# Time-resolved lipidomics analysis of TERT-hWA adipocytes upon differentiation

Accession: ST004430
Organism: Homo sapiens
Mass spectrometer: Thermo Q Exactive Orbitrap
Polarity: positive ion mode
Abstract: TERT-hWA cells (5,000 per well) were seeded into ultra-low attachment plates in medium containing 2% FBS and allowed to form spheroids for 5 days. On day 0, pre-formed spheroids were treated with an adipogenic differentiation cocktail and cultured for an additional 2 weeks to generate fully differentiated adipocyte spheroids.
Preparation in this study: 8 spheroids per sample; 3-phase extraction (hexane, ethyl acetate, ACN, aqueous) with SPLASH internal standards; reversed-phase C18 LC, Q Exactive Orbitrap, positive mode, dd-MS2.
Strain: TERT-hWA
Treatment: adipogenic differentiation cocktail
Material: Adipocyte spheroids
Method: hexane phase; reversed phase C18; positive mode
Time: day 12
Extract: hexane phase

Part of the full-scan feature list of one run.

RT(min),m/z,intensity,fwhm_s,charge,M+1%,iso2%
4.18,384.2537,3.6e5,11,1,26,-
4.18,430.2353,9.8e4,11,-,-,-
4.18,405.1830,8.7e4,13,-,-,-
4.18,398.2697,3.9e4,13,-,-,-
4.18,440.3166,3.5e4,13,-,-,-
4.18,352.2334,3.0e4,159,-,-,-
4.18,404.8209,2.6e4,24,-,-,-
4.22,496.4215,3.2e5,37,1,26,-
4.22,372.3475,3.8e4,70,-,-,-
4.22,623.4535,3.3e4,43,2,93,-
4.22,400.3792,2.2e4,11,-,-,-
4.22,524.4525,2.2e4,19,-,-,-
4.22,338.2542,1.8e4,22,-,-,-
4.27,554.1768,3.4e5,24,1,45,28
4.27,583.2088,8.3e4,24,1,59,-
4.27,313.2740,6.5e4,83,-,-,-
4.27,424.8974,5.0e4,180,-,-,-
4.27,371.1016,4.6e4,43,-,-,-
4.27,601.4404,4.2e4,59,2,63,-
4.27,361.3316,2.3e4,24,-,-,-
4.31,452.3951,3.8e5,45,1,24,-
4.31,341.2478,2.0e5,11,-,-,-
4.31,358.3319,1.8e5,19,1,24,-
4.31,330.3005,9.8e4,19,-,-,-
4.31,271.0330,6.3e4,153,-,-,-
4.31,579.4273,6.1e4,27,2,88,-
4.31,335.2558,4.3e4,27,-,-,-
4.31,295.2632,4.0e4,29,-,-,-
4.31,379.3614,3.5e4,150,-,-,-
4.36,401.3055,1.2e5,8,-,-,-
4.36,562.8179,2.3e4,19,-,-,-
4.40,557.4143,7.3e4,32,2,62,-
4.40,508.1892,3.2e4,72,-,-,-
4.40,340.9319,2.1e4,11,-,-,-
4.45,288.2324,1.1e5,11,-,-,-
4.45,436.4001,9.4e4,72,-,-,-
4.45,535.4011,8.4e4,27,2,73,-
4.45,308.2946,7.3e4,11,-,-,-
4.45,282.2795,6.5e4,24,-,-,-
4.45,391.3417,4.9e4,19,-,-,-
